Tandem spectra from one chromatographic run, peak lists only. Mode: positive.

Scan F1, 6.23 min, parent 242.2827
       MZ abundance
===================
  242.283       100
  107.086         5

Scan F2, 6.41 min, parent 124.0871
       MZ abundance
===================
  124.086       100
  113.960        14

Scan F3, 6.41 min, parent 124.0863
       MZ abundance
===================
  124.087       100
  123.115        11
  124.042         8

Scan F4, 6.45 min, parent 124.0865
       MZ abundance
===================
  124.085       100
  124.039        39
  123.048        13
  123.115        13
  123.095        10

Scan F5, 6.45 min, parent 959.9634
       MZ abundance
===================
  959.952       100
  957.955        33
  482.233        24
  339.251        23
  749.340        18
  958.012        18
  653.877        13
  918.979        13
  315.900        12
  754.987        11

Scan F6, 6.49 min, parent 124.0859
       MZ abundance
===================
  124.086       100
  114.943        18

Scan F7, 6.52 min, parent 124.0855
       MZ abundance
===================
  124.088       100
  124.039        32
  123.091        32
  123.963        14

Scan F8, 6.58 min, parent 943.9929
       MZ abundance
===================
  944.000       100
  921.320        16
  768.524        15
  369.091        12
  541.124        11
  421.243        10
  848.053        10
  426.135         9
  335.041         8
  229.117         8

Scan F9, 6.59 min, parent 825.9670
       MZ abundance
===================
  825.959       100
  245.890        34
  164.926        20
  355.893        18
  383.954        17
  243.889        17
  299.258        16
  581.946        16
  337.908        16
  397.125        16

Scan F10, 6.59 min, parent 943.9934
       MZ abundance
===================
  943.997       100
  798.164        17
  644.005        13
  427.017        10
  588.541         9
  863.935         8
  737.499         8
  254.977         6
  755.476         6
  355.758         5

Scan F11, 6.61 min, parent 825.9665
       MZ abundance
===================
  825.970       100
  693.940        22
  301.937        16
  777.999        12
  263.905        11
  272.939        11
  321.921        11
  419.927        11
  262.891        10
  582.960        10

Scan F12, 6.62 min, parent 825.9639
       MZ abundance
===================
  825.960       100
  581.941        19
  309.901        19
  822.001        15
  231.075        14
  245.883        14
  208.930        13
  270.030        13
  469.926        12
  198.973        11

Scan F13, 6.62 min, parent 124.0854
       MZ abundance
===================
  124.085       100

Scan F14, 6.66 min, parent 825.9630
       MZ abundance
===================
  825.966       100
  297.939        19
  337.901        16
  248.902        16
  693.949        14
  420.839        12
  272.927        12
  335.912        10
  346.931        10
  543.950         9

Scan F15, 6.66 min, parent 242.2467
       MZ abundance
===================
  166.167       100
  200.113        84

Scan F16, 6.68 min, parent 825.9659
       MZ abundance
===================
  825.966       100
  321.939        19
  198.972        18
  261.135        17
  693.938        16
  225.922        16
  581.918        14
  256.967        11
  567.293        11
  576.531        11

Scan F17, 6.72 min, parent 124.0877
       MZ abundance
===================
  124.087       100
  124.065         9
  124.038         8
  123.956         8
  123.110         3

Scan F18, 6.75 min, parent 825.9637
       MZ abundance
===================
  825.973       100
  341.891        40
  384.895        33
  449.883        31
  204.987        25
  227.932        24
  587.219        24
  690.001        22
  477.162        22
  253.103        21

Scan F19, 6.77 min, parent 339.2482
       MZ abundance
===================
  337.173       100
  299.989        62
  178.890        32

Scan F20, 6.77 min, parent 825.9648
       MZ abundance
===================
  825.965       100
  469.924        24
  236.928        16
  263.896        15
  563.932        15
  270.975        14
  693.938        14
  768.477        13
  466.355        12
  470.902        12

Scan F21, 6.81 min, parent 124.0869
       MZ abundance
===================
  124.088       100

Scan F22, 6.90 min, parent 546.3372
       MZ abundance
===================
  487.296       100
  319.107        59
  375.172        54
  263.048        46
  488.297        29
  431.247        27
  432.239        16
  264.039        12
  489.288        11
  376.173        11

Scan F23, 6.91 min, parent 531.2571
       MZ abundance
===================
  531.260       100
  158.965         7
  507.981         7
  375.169         6
  465.113         5
  493.349         5
  488.286         5
  474.244         4
  489.303         2

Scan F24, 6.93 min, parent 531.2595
       MZ abundance
===================
  531.257       100
  431.239        13
  320.104        12
  237.097         8
  319.114         7
  376.138         6
  486.951         6
  487.302         6
  488.295         4
  363.068         4

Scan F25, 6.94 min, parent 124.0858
       MZ abundance
===================
  124.085       100
  124.032        11
  123.057         7
  124.153         5

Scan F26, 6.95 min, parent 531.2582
       MZ abundance
===================
  531.253       100
  487.306        28
  377.166        14
  388.992        12
  431.222         9

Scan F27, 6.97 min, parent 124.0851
       MZ abundance
===================
  124.087       100
  123.085         9

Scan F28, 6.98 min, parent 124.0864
       MZ abundance
===================
  124.087       100
  124.058        10
  124.323         5

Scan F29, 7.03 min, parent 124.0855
       MZ abundance
===================
  124.086       100
  107.050         9

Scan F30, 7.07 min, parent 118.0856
       MZ abundance
===================
  118.087       100
   87.100         5

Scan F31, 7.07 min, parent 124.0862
       MZ abundance
===================
  124.087       100
  123.090         9
  124.034         7
  124.114         7

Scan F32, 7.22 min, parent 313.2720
       MZ abundance
===================
  313.275       100
  181.082        14
  273.113        13
  117.089        12
  177.161        12
  111.113        10
  299.078         8
  311.141         7

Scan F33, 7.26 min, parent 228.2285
       MZ abundance
===================
  169.078       100
  124.083        96
   97.100        85
  148.086        84
   90.978        57
  211.128        22

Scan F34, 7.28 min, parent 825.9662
       MZ abundance
===================
  825.968       100
  252.949        14
  693.926        14
  552.505        14
  541.921        13
  299.932        13
  768.490        12
  245.891        11
  377.912        11
  433.937        11

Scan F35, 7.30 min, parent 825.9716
       MZ abundance
===================
  825.965       100
  767.481        45
  198.971        29
  524.478        25
  581.934        21
  564.511        21
  166.928        20
  385.090        19
  185.926        18
  295.116        18

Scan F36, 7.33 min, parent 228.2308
       MZ abundance
===================
  228.232       100
  111.118         3

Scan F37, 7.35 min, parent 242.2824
       MZ abundance
===================
  242.282       100
  242.138        18
  241.117         3

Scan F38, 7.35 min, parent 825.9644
       MZ abundance
===================
  825.963       100
  768.496        26
  183.154        24
  284.979        20
  792.712        20
  694.932        20
  183.187        18
  523.941        17
  357.879        17
  403.094        15

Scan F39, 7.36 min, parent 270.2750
       MZ abundance
===================
  270.277       100
  158.158         6
  182.086         6
  251.209         5
  190.091         4
  228.232         4

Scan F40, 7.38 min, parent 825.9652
       MZ abundance
===================
  825.954       100
  245.891        21
  198.946        21
  581.911        19
  335.898        18
  247.890        17
  109.100        15
  524.465        13
  447.915        13
  317.898        12

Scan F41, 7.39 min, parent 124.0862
       MZ abundance
===================
  124.086       100
   91.087         5

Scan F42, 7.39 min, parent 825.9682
       MZ abundance
===================
  825.974       100
  693.947        59
  245.888        44
  247.930        41
  767.482        32
  421.192        24
  469.916        23
  695.929        21
  335.904        21
  451.901        20

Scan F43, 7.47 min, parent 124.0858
       MZ abundance
===================
  124.086       100
  123.091        22
  124.039        10
  123.956         8

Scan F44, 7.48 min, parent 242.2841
       MZ abundance
===================
  242.282       100
  242.249        13
  242.732        11
  241.208        10
  241.240         4

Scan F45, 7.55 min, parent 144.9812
       MZ abundance
===================
  144.979       100
  121.964        43
  103.941        12

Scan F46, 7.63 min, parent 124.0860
       MZ abundance
===================
  124.086       100
  124.058        11
  123.082         8

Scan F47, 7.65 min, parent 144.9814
       MZ abundance
===================
  121.965       100
  144.978        73
  121.937        19
  131.965         9

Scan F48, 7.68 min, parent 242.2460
       MZ abundance
===================
  242.247       100
  133.077         8
  128.953         7
  107.964         5

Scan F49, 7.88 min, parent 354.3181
       MZ abundance
===================
  331.297       100
  313.287        51
  103.061        37
  139.106        32
  317.181        30
  111.068        30
  205.113        27
  214.149        26
  273.202        25
  240.219        25

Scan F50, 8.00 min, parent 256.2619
       MZ abundance
===================
  256.259       100
  169.947        11
  126.964        10
  235.035         6
  203.928         6
  238.221         2

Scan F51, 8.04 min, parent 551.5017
       MZ abundance
===================
  551.498       100
  537.000        26
  510.000        25
  521.869        24
  251.094        22
  109.097        17
  465.980        13
  223.103        13
  549.816        13
  493.035         9

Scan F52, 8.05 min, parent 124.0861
       MZ abundance
===================
  124.085       100
  124.039        11
  123.091         9
  123.963         2

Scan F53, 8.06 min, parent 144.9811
       MZ abundance
===================
  121.966       100
  144.979        99
  131.963         9

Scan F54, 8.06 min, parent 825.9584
       MZ abundance
===================
  198.975       100
  469.912        97
  336.873        82
  245.935        76
  335.901        69
  441.962        69
  289.919        66
  357.913        57
  377.909        57
  466.916        55

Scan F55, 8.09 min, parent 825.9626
       MZ abundance
===================
  825.969       100
  593.558        29
  767.474        23
  198.976        21
  337.895        21
  599.284        19
  254.927        18
  581.932        18
  823.964        17
  625.666        16

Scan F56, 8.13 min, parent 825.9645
       MZ abundance
===================
  825.959       100
  345.178        23
  768.506        22
  138.892        21
  581.951        20
  754.997        19
  245.890        18
  264.891        18
  297.071        17
  587.543        16

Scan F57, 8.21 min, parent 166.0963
       MZ abundance
===================
  166.096       100
  124.088        12

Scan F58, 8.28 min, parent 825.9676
       MZ abundance
===================
  825.959       100
  447.907        29
  476.936        28
  650.743        28
  398.732        27
  295.105        26
  435.167        26
   76.037        25
  471.351        25
  279.878        24

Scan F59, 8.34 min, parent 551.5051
       MZ abundance
===================
  551.504       100
  157.119        28
  111.113        19
  207.211        16
  311.918        16
  489.016        14
  508.555        13
  489.255        12
  349.014        12
  184.889        11

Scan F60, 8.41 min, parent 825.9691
       MZ abundance
===================
  825.971       100
  640.381        26
  484.123        25
  241.939        25
  616.636        22
  767.479        22
  357.897        19
  339.220        18
  449.901        18
  435.241        18

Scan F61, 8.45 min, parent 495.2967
       MZ abundance
===================
  495.297       100
  133.082         5
  353.277         5
  284.810         4
  441.216         3
  107.963         3
  255.161         3
  267.128         2
  434.001         2
  233.030         2

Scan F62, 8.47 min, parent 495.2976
       MZ abundance
===================
  495.301       100
  493.221         9
  450.204         8
  339.130         7
  337.170         6
  141.165         6
  267.153         5
  492.568         4
  273.167         4
  330.918         4

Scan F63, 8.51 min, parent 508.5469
       MZ abundance
===================
  508.543       100
  257.260        19
  320.791        14
  423.180        14
  133.089        12
  242.864        12
  465.742        11
  321.206        11
  449.374        11
  371.959        10

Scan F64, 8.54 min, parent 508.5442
       MZ abundance
===================
  508.544       100
  347.213        14
  453.225        14
  506.349        13
  261.176        12
  284.283        12
  325.216         8
  388.886         7

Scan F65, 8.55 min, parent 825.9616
       MZ abundance
===================
  825.964       100
  579.934        28
  693.966        28
  806.025        27
  266.880        26
  693.918        25
  302.158        24
  321.924        21
  321.128        20
  561.965        20

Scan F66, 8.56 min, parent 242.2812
       MZ abundance
===================
  242.279       100
  183.096        13

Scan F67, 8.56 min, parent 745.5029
       MZ abundance
===================
  195.003       100
  745.506        60
  117.089        43
  175.132        34
  233.175        33
  551.501        22
  192.983        17
  197.012        11
  191.026        10
  407.302         9

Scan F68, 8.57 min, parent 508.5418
       MZ abundance
===================
  508.540       100
  251.118        10
  361.199         9
  200.191         9
  506.351         8
  464.934         7
  505.332         6
  263.124         5
  307.117         5
  184.863         4

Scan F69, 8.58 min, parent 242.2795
       MZ abundance
===================
  242.280       100
   86.056        25
  109.063        22

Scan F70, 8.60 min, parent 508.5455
       MZ abundance
===================
  508.545       100
  329.298        14
   97.106        11
  257.251        11
  339.149        11
  354.368         7
  254.232         7
  302.855         5
  505.333         5
  490.287         4

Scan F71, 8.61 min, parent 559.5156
       MZ abundance
===================
  559.514       100
  515.305        11
  284.815         9
  364.027         8
  251.121         7
  373.223         7
  291.219         7
  445.011         6
  471.708         6
  557.559         6

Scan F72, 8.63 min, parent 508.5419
       MZ abundance
===================
  508.547       100
  256.254        14
  280.174        11
  218.991        10
  384.030         9
  172.127         8
  267.120         8
  284.291         7
  482.705         7
  258.861         6

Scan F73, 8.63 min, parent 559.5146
       MZ abundance
===================
  559.517       100
  327.157         6
  225.029         6
  515.310         6
  190.899         5
  259.132         4
  359.009         4
  393.150         4
  557.309         4
  528.448         3

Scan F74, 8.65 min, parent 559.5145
       MZ abundance
===================
  559.518       100
  417.197        11
  157.102         8
  327.890         8
  444.221         8
  117.087         7
  181.945         5
  456.651         4
  360.869         2

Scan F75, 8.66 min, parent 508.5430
       MZ abundance
===================
  508.546       100
  256.264        19
  242.842        14
  506.326        14
  175.134         9
  283.276         8
  310.303         8
  375.199         6
  284.293         5
  469.559         4

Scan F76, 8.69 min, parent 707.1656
       MZ abundance
===================
  707.174       100
  705.464        14
  432.106         9
  223.071         8
  233.182         7
  377.117         7
  300.075         7
  299.065         7
  372.102         7
  215.143         6

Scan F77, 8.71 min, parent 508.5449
       MZ abundance
===================
  508.543       100
  256.270         9
  441.296         8
   96.919         8
  197.065         7
  442.790         7
  184.891         7
  342.781         6
  226.941         6
  465.817         5

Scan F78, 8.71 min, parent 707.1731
       MZ abundance
===================
  707.164       100
  175.133        74
  226.043        46
  266.849        41
  205.039        40
  159.131        38
  225.045        34
  400.043        34
  311.151        28
  372.091        22

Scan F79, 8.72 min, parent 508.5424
       MZ abundance
===================
  508.543       100
  284.290         9
  280.154         7
  263.116         7
  270.303         6
  256.257         5
  285.299         4
  224.089         4
  282.249         4
  302.735         4

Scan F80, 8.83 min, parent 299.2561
       MZ abundance
===================
  245.248       100
  239.243        96
  111.121        86
  297.174        73
  283.213        67
   96.084        61

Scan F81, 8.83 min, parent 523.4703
       MZ abundance
===================
  523.463       100
  190.902        21
  205.180        20
  235.070        12
   83.083        11

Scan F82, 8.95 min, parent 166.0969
       MZ abundance
===================
  166.097       100
  124.084        19

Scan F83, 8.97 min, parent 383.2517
       MZ abundance
===================
  342.221       100
  315.206        30
  344.222        29
  343.228        16
  345.221        10
  245.131         9
  245.107         7
  317.225         7
  248.100         6
  273.165         6

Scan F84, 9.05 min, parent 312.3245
       MZ abundance
===================
  230.103       100
  123.042        98
  173.075        84
  265.042        84
  270.273        84

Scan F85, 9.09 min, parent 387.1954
       MZ abundance
===================
  387.198       100
  283.128        21
  341.190        21
  111.068        20
  142.090        18
  342.767        12
  329.157        12
  385.294        12
  220.096        11
  217.076         5

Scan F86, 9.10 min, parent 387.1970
       MZ abundance
===================
  387.199       100
  385.263        71
  385.233        54
  107.964        27
  279.265        27
  275.165        24
  309.208        21
  341.207        21
  341.165        19
  223.067        19

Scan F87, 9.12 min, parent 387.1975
       MZ abundance
===================
  387.201       100
  223.048        18
  341.192        14
  385.069        12
  137.134         9
  283.138         7
  183.159         4

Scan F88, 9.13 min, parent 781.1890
       MZ abundance
===================
  781.183       100
  301.064        35
  299.065        30
  373.103        30
  446.121        28
  165.163        27
  316.142        25
  430.299        23
  355.070        23
  351.185        21

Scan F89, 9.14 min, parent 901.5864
       MZ abundance
===================
  901.586       100
  645.348        25
  405.126        12
  646.352        11
  659.363        10
  645.283         8
  347.100         8
  425.272         6
  369.169         6
  215.165         5

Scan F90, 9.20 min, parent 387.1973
       MZ abundance
===================
  387.199       100
  113.059        15
  368.984        15
  223.047        15
  199.144        14
   99.033        13
  284.147        12
  385.261        11
  341.204        10
  385.182        10

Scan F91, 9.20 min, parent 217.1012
       MZ abundance
===================
  217.099       100
  147.080        19
  159.972        19
  176.057        16
  156.157        16
  157.971        13

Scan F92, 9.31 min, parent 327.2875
       MZ abundance
===================
  327.290       100
  281.891        12
  137.055        12
  300.148        11
  282.256        10
  268.136        10
  236.231         9
   81.056         4

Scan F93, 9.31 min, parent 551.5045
       MZ abundance
===================
  551.502       100
   97.105        24
  355.132        13
  465.357        11
   95.088        11
  394.210        11
  549.245        10
  253.242         7
  533.486         7

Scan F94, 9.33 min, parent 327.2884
       MZ abundance
===================
  327.293       100
  183.129        79
  325.252        72
  283.159        67
  267.111        63
  267.276        50
  253.900        45

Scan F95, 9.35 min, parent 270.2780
       MZ abundance
===================
  270.279       100
  270.246        11
  270.133         9
  269.133         6

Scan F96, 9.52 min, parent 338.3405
       MZ abundance
===================
  121.107       100
  111.079        61
  111.116        57
  183.210        51
  221.124        49
  226.221        44
  155.143        40
  303.310        40
  336.156        33
  321.310        28

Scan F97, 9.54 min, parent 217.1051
       MZ abundance
===================
  217.103       100
  201.067        14
  176.950        11

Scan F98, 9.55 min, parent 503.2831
       MZ abundance
===================
   87.042       100
  457.283        93
  207.009        88
  168.103        83
  292.818        74
  399.233        40
  384.029        36
  379.229        31

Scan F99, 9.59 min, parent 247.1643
       MZ abundance
===================
  124.085       100
  245.108        42
  161.090        37
  189.170        37
  166.105        26
  208.918        22
  204.984        16
  204.111         6

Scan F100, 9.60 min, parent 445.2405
       MZ abundance
===================
  445.242       100
  191.143        12
  443.336        12
  187.069        11
  127.140        10
  443.289         9
  422.114         7
  312.143         7
  428.258         7
  443.237         6

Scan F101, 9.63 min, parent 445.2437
       MZ abundance
===================
  149.025       100
  185.026        81
  171.087        78
  425.000        72
  107.962        70
  272.833        61
  399.233        54
  277.085        52
  101.060        42
  359.148        40

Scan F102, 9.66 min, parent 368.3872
       MZ abundance
===================
  368.390       100
  117.091        20
  183.057        14
   97.101        13
  255.090        13
  345.025        12
  366.152        12
  293.132        11
  181.007        10
  280.300         7

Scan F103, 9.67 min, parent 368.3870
       MZ abundance
===================
  368.390       100
   99.043         9
  331.045         6
  349.336         6
  309.127         4
  329.124         3
  365.139         2

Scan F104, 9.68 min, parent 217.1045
       MZ abundance
===================
  217.103       100
  216.123        15
  217.318         6
  216.684         4

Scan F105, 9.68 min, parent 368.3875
       MZ abundance
===================
  368.391       100
  284.810        13
  185.057        13
  208.891        12
  175.141        10
  256.259         9
  187.202         5
  306.163         4

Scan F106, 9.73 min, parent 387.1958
       MZ abundance
===================
  387.198       100
  385.259        16
  385.205        12
  217.087         9
  385.150         8
  385.328         7
  385.299         6

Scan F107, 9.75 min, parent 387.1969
       MZ abundance
===================
  387.198       100
  385.187        16
  235.047        16
  333.246        15
  277.141        14
  107.971        12
  340.064        12
  385.261        10
  341.166         9
  342.211         6

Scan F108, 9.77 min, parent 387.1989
       MZ abundance
===================
  283.157       100
  341.185        80
  341.207        60
  156.985        58
  215.122        55
  385.296        55
  241.103        53
  284.058        44
  161.012        37
  220.057        27

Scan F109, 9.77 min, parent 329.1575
       MZ abundance
===================
  329.159       100
  286.903        24
  270.276        23
  184.002        21
  283.148        19
  239.118        19
  218.991        17
  327.268        16
  271.232        16
  284.803        14

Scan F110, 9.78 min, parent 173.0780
       MZ abundance
===================
  173.079       100
  172.171        10
  172.979         7
  172.149         7
  173.039         3

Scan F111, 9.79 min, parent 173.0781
       MZ abundance
===================
  173.077       100
  173.130        18
  172.032        14
  173.005         4

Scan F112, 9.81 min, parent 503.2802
       MZ abundance
===================
  503.277       100
  308.203        19
  501.342        19
  334.085        18
  168.066        17
  501.370        17
  190.901        14
  411.260        13
  335.224        13
  500.490        12

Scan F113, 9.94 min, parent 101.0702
       MZ abundance
===================
  101.071       100
   93.779         5

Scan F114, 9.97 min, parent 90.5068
       MZ abundance
===================
   87.005       100
   88.004        50
   89.004        26
   88.058         5

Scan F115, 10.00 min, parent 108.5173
       MZ abundance
===================
   86.999       100
   90.893        92
   98.009        35

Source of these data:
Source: Staphylococcus aureus
Acquired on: maXis
Preparation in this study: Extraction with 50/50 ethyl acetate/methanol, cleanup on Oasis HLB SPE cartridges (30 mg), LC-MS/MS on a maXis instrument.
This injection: extract: ethyl acetate/methanol 50/50, SPE Oasis HLB; material: bacterial isolate extract; clinical group: atopic dermatitis
Study: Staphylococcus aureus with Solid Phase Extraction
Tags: metabolomics, LC-MS
Accession: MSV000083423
